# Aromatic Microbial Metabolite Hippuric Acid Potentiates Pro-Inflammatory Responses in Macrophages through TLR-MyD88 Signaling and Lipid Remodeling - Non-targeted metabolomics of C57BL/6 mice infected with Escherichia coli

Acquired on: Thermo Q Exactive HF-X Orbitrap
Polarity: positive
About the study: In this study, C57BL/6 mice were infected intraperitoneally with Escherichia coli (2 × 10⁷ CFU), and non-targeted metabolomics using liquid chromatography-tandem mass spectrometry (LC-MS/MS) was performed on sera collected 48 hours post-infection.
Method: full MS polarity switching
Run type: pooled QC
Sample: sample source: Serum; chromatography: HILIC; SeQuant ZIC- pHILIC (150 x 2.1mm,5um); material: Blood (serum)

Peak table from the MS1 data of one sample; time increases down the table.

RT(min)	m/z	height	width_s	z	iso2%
9.59	114.0553	2.6e6	6	-	-
9.59	176.0987	2.5e6	9	-	-
9.59	195.1233	2.3e6	19	1	-
9.59	106.0866	1.8e6	14	-	-
9.59	159.0728	1.0e6	9	-	-
9.59	176.0839	9.1e5	7	-	-
9.59	141.0663	6.8e5	11	-	-
9.59	142.0503	5.7e5	14	-	-
9.59	176.0936	4.8e5	8	-	-
9.59	159.0605	4.0e5	6	-	-
9.59	176.0890	3.7e5	7	-	-
9.59	642.3261	3.3e5	12	-	-
9.59	183.1022	2.8e5	37	-	-
9.61	114.0917	5.3e6	14	-	-
9.61	387.1915	6.7e5	10	-	-
9.61	175.4257	2.8e5	6	-	-
9.63	177.1006	4.5e6	11	1	-
9.63	351.1993	3.9e6	8	1	-
9.63	115.0870	2.2e6	12	-	-
9.63	70.0654	1.8e6	9	-	-
9.63	298.1015	1.5e6	9	1	-
9.63	133.0975	1.4e6	12	-	-
9.63	160.0739	1.2e6	10	-	-
9.63	114.0747	9.4e5	10	-	-
9.63	241.1552	8.1e5	424	-	-
9.63	130.0979	5.9e5	11	-	-
9.63	158.0929	5.6e5	11	-	-
9.63	200.1034	5.5e5	11	-	-
9.63	246.1454	3.8e5	8	-	-
9.63	97.0764	2.9e5	10	-	-
9.63	176.7848	2.9e5	9	-	-
9.63	96.0447	2.8e5	19	-	-
9.63	69.0288	2.6e5	10	-	-
9.65	116.0710	6.2e6	9	1	-
9.65	198.0855	5.5e6	10	1	-
9.65	214.0594	4.2e5	12	-	-
9.65	133.0863	3.4e5	37	-	-
9.65	254.0808	3.3e5	11	-	-
9.65	332.1570	3.2e5	8	-	-
9.65	220.0674	2.7e5	8	-	-
9.65	373.1812	2.6e5	4	-	-
9.67	176.0998	2.0e6	6	-	-
9.67	176.1094	1.3e6	10	-	-
9.67	159.0738	9.2e5	7	-	-
9.67	176.0852	7.8e5	8	-	-
9.67	176.1236	6.5e5	9	-	-
9.67	159.0819	4.7e5	7	-	-
9.67	332.1933	4.7e5	10	-	-
9.67	176.1178	3.8e5	11	-	-
9.67	125.0714	3.6e5	119	-	-
9.69	305.1461	2.1e6	10	1	-
9.69	196.0809	4.8e5	71	-	-
9.71	101.0237	2.6e5	9	-	-
9.72	59.0607	4.5e6	15	-	-
9.72	280.2641	3.0e5	90	-	-
9.72	162.9982	2.8e5	7	-	-
9.74	255.0651	1.2e6	9	-	-
9.74	171.0058	3.7e5	8	-	-
9.74	365.1061	3.6e5	25	-	-
9.74	188.0324	2.7e5	7	-	-
9.76	172.1337	2.6e6	191	-	-
9.76	735.6003	3.1e5	17	-	-
9.76	212.1050	2.7e5	19	-	-
9.78	118.0866	6.1e6	11	-	-
9.78	114.0917	5.2e6	11	-	-
9.78	195.1233	2.0e6	143	-	-
9.78	270.1011	6.5e5	9	-	-
9.78	133.0612	3.8e5	26	-	-
9.80	171.1133	6.5e6	20	-	-
9.80	59.0608	5.1e6	17	-	-
9.80	88.0760	4.6e6	149	-	-
9.80	191.0668	1.4e6	8	-	-
9.80	212.0439	1.3e6	8	1	-
9.80	134.0816	5.4e5	11	-	-
9.80	735.3493	2.8e5	9	2	-
9.82	249.0458	3.0e6	5	-	-
9.82	277.1401	4.4e5	8	-	-
9.84	654.0357	3.1e5	24	-	-
9.86	692.2716	5.6e5	5	-	-
9.86	692.3897	4.7e5	8	-	-
9.86	158.9866	3.8e5	38	-	-
9.86	692.5655	2.9e5	15	-	-
9.86	735.4126	2.8e5	23	-	-
9.86	692.4482	2.7e5	17	-	-
9.88	263.0137	2.1e6	10	1	10
9.88	61.0400	1.9e6	175	-	-
9.88	245.0389	7.3e5	10	-	-
9.88	735.7265	3.3e5	7	-	-
9.88	242.0312	2.6e5	7	-	-
9.89	175.0832	2.2e6	9	1	-
9.89	271.0279	8.0e5	9	-	-
9.89	308.0917	7.0e5	75	-	-
9.89	248.0426	3.5e5	8	-	-
9.91	692.5079	4.3e5	27	-	-
9.91	735.4754	2.9e5	15	-	-
9.93	234.0777	2.1e6	29	1	-
9.93	692.2127	3.8e5	9	-	-
9.93	190.9932	3.6e5	9	-	-
9.93	391.9613	2.8e5	25	-	-
9.95	161.1290	2.0e6	13	1	-
9.95	278.1254	6.2e5	14	-	-
9.95	253.0090	3.3e5	10	-	-
9.95	231.0270	2.6e5	8	-	-
9.97	262.1040	4.5e6	9	1	-
9.99	180.0871	1.1e6	9	-	-
9.99	156.9912	1.0e6	37	-	-
9.99	258.1107	5.9e5	5	-	-
10.01	118.0866	6.1e6	85	-	-
10.01	164.0745	2.5e6	10	1	-
10.01	399.1455	7.9e5	9	1	-
10.03	314.1241	2.8e6	8	1	-
10.03	64.0161	6.1e5	23	-	-
10.03	221.0774	3.7e5	8	-	-
10.05	203.0532	3.2e6	10	1	-
10.05	244.0798	5.5e5	10	-	-
10.05	212.0899	5.3e5	19	-	-
10.05	164.0088	4.7e5	7	-	-
10.05	220.0043	3.0e5	8	-	-
10.05	121.0652	2.7e5	9	-	-
10.07	156.0773	2.8e6	25	1	-
10.07	142.0269	2.8e6	11	-	-
10.07	110.0716	5.6e5	27	-	-
10.07	165.0886	3.8e5	11	-	-
10.07	383.1167	2.7e5	9	-	-
10.10	469.1068	4.3e5	9	-	-
10.10	97.0288	3.9e5	11	-	-
10.12	198.0978	2.4e6	8	1	-
10.14	201.9844	1.2e6	11	-	-
10.14	126.0917	6.5e5	14	-	-
10.14	116.1074	5.6e5	23	-	-
10.14	358.8767	3.9e5	12	-	-
10.14	278.9104	2.9e5	34	-	-
10.14	110.0604	2.6e5	12	-	-
10.16	336.8947	1.0e6	12	-	-
10.16	143.1184	9.6e5	12	-	-
10.16	416.8614	9.6e5	8	-	-
10.16	256.9284	6.7e5	22	-	-
10.16	152.0711	3.3e5	10	-	-
10.18	59.0607	4.7e6	18	-	-
10.18	438.8434	3.4e5	9	-	-
10.25	109.0288	6.3e5	9	-	-
10.27	298.0533	2.7e5	14	-	-
10.29	427.0961	6.2e6	14	1	8
10.29	483.0159	3.6e6	12	1	43
10.29	370.0745	1.2e6	11	-	-
10.29	425.9943	4.0e5	12	-	-
10.31	194.0852	6.9e6	9	-	-
10.31	239.1396	4.3e6	43	-	-
10.31	276.1560	3.4e6	8	1	-
10.31	141.1139	2.4e6	187	-	-
10.31	144.9826	1.1e6	175	-	-
10.31	212.0910	6.9e5	19	-	-
10.31	580.9931	4.2e5	15	-	-
10.31	104.1073	3.2e5	9	-	-
10.31	250.0385	3.0e5	10	-	-
10.31	487.0080	2.6e5	14	-	-
10.33	212.0898	6.6e5	26	-	-
10.33	449.0780	3.3e5	14	-	-
10.35	223.0754	2.6e5	11	-	-
10.41	176.9621	9.4e5	42	-	-
10.41	243.0270	4.4e5	8	-	-
10.41	428.0802	3.2e5	8	-	-
10.46	353.1350	9.8e5	10	1	-
10.50	290.1716	4.4e5	9	-	-
10.52	291.1305	1.6e6	8	1	-
10.52	104.0723	4.1e5	5	-	-
10.54	405.1625	1.1e6	8	1	-
10.56	142.9485	5.2e5	36	-	-
10.58	337.1725	1.2e6	9	1	-
10.58	334.1251	2.7e5	8	-	-
10.60	171.1133	5.4e6	26	-	-
10.60	198.9440	2.7e5	34	-	-
10.60	134.0452	2.6e5	10	-	-
10.61	177.0512	6.6e5	9	-	-
10.61	203.0072	2.7e5	38	-	-
10.61	681.9526	2.7e5	8	-	-
10.63	59.0608	4.8e6	7	-	-
10.73	242.6426	2.9e6	10	2	-
10.73	225.0165	7.1e5	8	-	-
10.73	127.0394	6.0e5	9	-	-
10.73	261.0376	4.1e5	9	-	-
10.73	243.0271	2.9e5	9	-	-
10.75	194.0852	5.4e6	6	-	-
10.75	277.1037	3.5e6	8	1	-
10.75	283.0196	1.2e6	8	-	-
10.75	278.0642	7.3e5	9	-	-
10.75	375.1154	3.8e5	8	-	-
10.75	207.0060	2.8e5	9	-	-
10.77	205.1189	8.1e5	9	-	-
10.77	521.0222	7.2e5	15	2	-
10.77	521.2729	6.8e5	15	-	-
10.84	171.1134	5.2e6	7	-	-
10.84	305.0986	3.7e5	9	-	-
10.86	652.3467	3.0e5	3	-	-
10.90	192.0509	4.0e5	8	-	-
10.90	714.2827	3.1e5	18	-	-
10.92	187.0008	6.8e5	9	-	-
10.92	76.0759	4.8e5	14	-	-
10.92	315.1591	3.9e5	10	-	-
10.92	714.5198	3.8e5	16	-	-
10.94	234.0777	1.1e6	33	-	-
10.96	307.0839	6.4e6	10	2	-
10.96	171.1133	5.1e6	23	-	-
10.96	613.1607	3.2e6	8	1	7
10.96	669.0806	2.2e6	8	1	40
10.96	335.0437	7.4e5	9	2	-
10.96	336.0414	4.4e5	9	-	-
10.96	714.5706	3.5e5	9	-	-
10.96	250.0516	2.7e5	10	-	-
10.98	304.1622	5.3e6	8	1	-
10.98	276.1561	3.4e6	8	1	-
10.98	308.0818	4.9e5	9	2	-
10.98	714.3302	3.3e5	21	-	-
10.99	194.0852	5.9e6	13	-	-
10.99	253.9651	2.6e5	24	-	-
11.01	198.9537	2.8e6	55	-	-
11.01	152.5849	5.3e5	7	-	-
11.01	236.9385	3.3e5	22	-	-
11.01	320.1095	3.2e5	9	-	-
11.03	625.2061	3.3e5	22	-	-
11.03	741.0128	3.1e5	9	-	-
11.05	278.5731	8.0e5	8	2	-
11.05	714.4255	3.6e5	11	-	-
11.07	194.0850	6.7e6	26	-	-
11.07	59.0607	5.2e6	5	-	-
11.07	741.1379	4.4e5	6	-	-
11.07	682.0421	2.7e5	22	-	-
11.07	682.1785	2.7e5	16	-	-
11.09	239.9676	8.6e5	49	-	-
11.09	176.9664	7.8e5	4	-	-
11.09	257.9782	5.2e5	25	-	-
11.09	370.0987	4.5e5	8	-	-
11.09	652.3020	4.5e5	9	-	-
11.09	314.9446	4.2e5	17	-	-
11.09	157.9889	3.9e5	76	-	-
11.09	176.9646	3.1e5	8	-	-
11.09	177.0398	3.0e5	8	-	-
11.09	273.9180	2.8e5	45	-	-
11.11	192.0508	3.9e5	9	-	-
11.13	280.9943	3.2e6	60	-	-
11.13	190.0504	4.8e5	117	-	-
11.13	282.9918	4.4e5	16	-	-
11.13	625.2897	4.1e5	7	-	-
11.13	415.9319	4.0e5	20	-	-
11.13	659.6715	2.9e5	10	-	-
11.13	625.1236	2.9e5	17	-	-
11.13	330.1706	2.7e5	56	-	-
11.15	704.8645	1.0e6	97	-	-
11.15	249.0722	5.0e5	9	-	-
11.15	164.0673	4.7e5	31	-	-
11.16	176.9753	7.6e5	17	-	-
11.18	217.9983	5.7e6	62	-	-
11.18	178.9759	1.4e6	62	-	-
11.18	194.0025	3.2e5	18	-	-
11.18	186.0167	2.8e5	6	-	-
11.20	528.9003	3.4e6	143	-	-
11.20	206.1525	8.9e5	10	2	-
11.20	168.9901	8.2e5	9	-	-
11.20	196.0025	7.5e5	57	-	-
11.20	194.0035	4.4e5	31	-	-
11.20	652.2578	4.2e5	16	-	-
11.20	681.8602	3.6e5	25	-	-
11.20	176.9903	3.0e5	21	-	-
11.20	88.2326	2.8e5	100	-	-
11.22	139.0030	1.7e6	12	-	-
11.22	550.8696	7.6e5	148	-	-
11.22	369.9623	7.0e5	81	-	-
11.22	290.9789	5.4e5	12	-	-
11.22	337.9350	4.0e5	13	-	-
11.22	410.8510	2.9e5	12	-	-
11.22	245.9912	2.8e5	11	-	-
11.24	114.0917	5.6e6	47	-	-
11.24	135.1020	5.5e6	178	-	-
11.24	289.9810	3.0e6	11	1	35
11.24	129.0186	2.4e6	11	-	-
11.24	147.0292	1.3e6	11	-	-
11.24	199.9877	1.1e6	61	-	-
11.24	193.0348	1.1e6	11	-	-
11.24	188.1161	1.0e6	8	2	-
11.24	307.0076	9.8e5	11	-	-
11.24	584.8201	6.3e5	13	1	44
11.24	424.9186	6.2e5	12	-	-
11.24	157.0136	4.9e5	12	-	-
11.24	332.0054	3.5e5	11	-	-
11.24	248.0223	3.0e5	4	-	-
11.24	52.5146	2.7e5	12	-	-
11.26	158.9611	2.2e6	64	-	-
11.26	331.0076	2.1e6	10	1	38
11.26	98.9845	1.0e6	90	-	-
11.26	60.0811	9.6e5	4	-	-
11.26	111.0080	8.3e5	10	-	-
11.26	354.9400	7.0e5	62	-	-
11.26	297.0573	5.8e5	11	-	-
11.26	175.0243	5.2e5	11	-	-
11.26	465.9453	4.1e5	11	-	-
11.26	681.9963	4.0e5	10	-	-
11.26	309.0030	3.7e5	10	-	-
11.26	387.9485	3.2e5	9	-	-
11.26	95.9970	2.6e5	30	-	-
11.28	58.0655	9.5e5	4	-	-
11.28	256.0307	5.2e5	13	-	-
11.28	408.8555	4.7e5	13	-	-
11.28	265.9810	4.6e5	11	-	-
11.28	228.1963	3.6e5	370	-	-
11.28	449.8822	3.2e5	16	-	-
11.29	353.9392	7.0e5	57	-	-
11.29	212.0658	4.1e5	11	-	-
11.29	193.9942	3.9e5	15	-	-
11.31	215.0166	8.8e5	13	-	-
11.31	281.9948	3.9e5	37	-	-
11.33	714.4742	5.5e5	9	-	-
11.33	714.2341	4.0e5	6	-	-
11.35	652.3890	6.0e5	13	-	-
11.35	205.1552	3.6e5	13	-	-
11.37	131.1182	2.1e6	13	-	-
11.37	112.1576	1.5e6	16	-	-
11.37	652.3454	4.7e5	25	-	-
11.37	682.0416	3.9e5	7	-	-
11.37	103.7991	3.5e5	9	-	-
11.37	64.1030	3.2e5	12	-	-
11.37	104.4168	3.1e5	16	-	-
11.37	68.1297	3.0e5	15	-	-
11.39	60.0811	2.2e6	13	-	-
11.39	58.0655	2.1e6	15	-	-
11.39	212.0908	6.1e5	30	-	-
11.39	251.0472	3.2e5	129	-	-
11.39	249.1855	2.9e5	340	-	-
11.39	251.1283	2.7e5	56	-	-
11.41	69.1375	1.2e6	15	-	-
11.41	113.1594	7.8e5	8	-	-
11.41	113.1682	4.0e5	17	-	-
11.41	66.1156	3.3e5	16	-	-
11.43	59.0733	5.4e5	13	-	-
11.44	315.9424	5.8e5	42	-	-
11.44	714.7264	4.4e5	20	-	-
11.44	536.8860	3.4e5	130	-	-
11.44	107.0858	3.1e5	31	-	-
11.46	104.0989	1.2e6	9	-	-
11.46	195.0017	6.4e5	46	-	-
11.48	104.1100	1.3e6	15	-	-
11.48	212.0896	6.8e5	41	-	-
11.48	652.2140	4.3e5	11	-	-
11.48	193.9931	3.8e5	11	-	-
11.48	149.0602	3.6e5	189	-	-
11.48	95.0858	3.0e5	182	-	-
11.50	122.0717	4.8e5	18	-	-
11.50	681.9033	4.4e5	6	-	-
11.52	265.1122	1.2e6	20	-	-
11.52	92.0709	2.6e5	21	-	-
11.56	122.0815	6.7e6	9	-	-
11.56	176.9676	8.6e5	27	-	-
11.56	186.1606	4.4e5	59	-	-
11.57	194.0851	6.6e6	23	-	-
11.57	171.1132	4.6e6	19	-	-
11.57	74.0967	1.6e6	147	-	-
11.59	170.0929	4.7e6	11	-	-
11.61	212.0898	6.1e5	19	-	-
11.65	176.9762	6.7e5	59	-	-
11.65	212.1015	6.2e5	51	-	-
11.65	221.1502	3.1e5	11	-	-
11.67	59.0607	5.6e6	14	-	-
11.67	74.0966	1.5e6	28	-	-
11.71	118.0866	6.1e6	15	-	-
11.73	308.0917	8.2e5	12	-	-
11.73	234.0777	3.4e5	5	-	-
11.74	193.9943	2.8e5	29	-	-
11.76	175.1447	4.2e6	14	1	-
11.80	309.1661	4.0e5	17	-	-
11.84	652.3889	2.7e5	7	-	-
11.86	203.1508	3.7e6	5	-	-
11.86	218.1110	3.0e5	149	-	-
11.88	126.1029	2.0e6	34	1	-
11.89	151.6260	1.0e6	12	-	-
11.89	714.4731	2.6e5	14	-	-
11.91	194.0850	6.0e6	5	-	-
11.91	147.1132	2.5e6	11	1	-
11.91	116.0709	7.9e5	23	-	-
11.91	212.0907	5.6e5	24	-	-
11.93	62.0604	5.7e6	6	-	-
11.93	652.3006	3.9e5	8	-	-
11.97	176.9677	5.5e5	21	-	-
11.97	681.9508	2.8e5	10	-	-
11.99	59.0607	5.4e6	11	-	-
11.99	151.0969	1.7e6	151	-	-
11.99	109.0764	5.9e5	44	-	-
12.01	124.0873	1.2e6	24	-	-
12.04	204.1480	3.0e5	14	-	-
12.06	141.0914	3.1e5	408	-	-
12.08	59.0607	5.5e6	9	-	-
12.10	194.0851	6.3e6	12	-	-
12.10	357.2502	1.4e6	15	1	-
12.12	179.1289	1.5e6	14	2	-
12.12	162.1641	1.2e6	12	2	-
12.14	156.0772	3.5e6	12	-	-
12.20	198.9537	2.8e6	24	-	-
12.20	314.1473	5.6e5	373	-	-
12.21	194.0850	6.3e6	7	-	-
12.21	164.1286	3.1e5	16	-	-
12.23	212.1008	5.2e5	35	-	-
12.25	391.2850	4.4e5	295	-	-
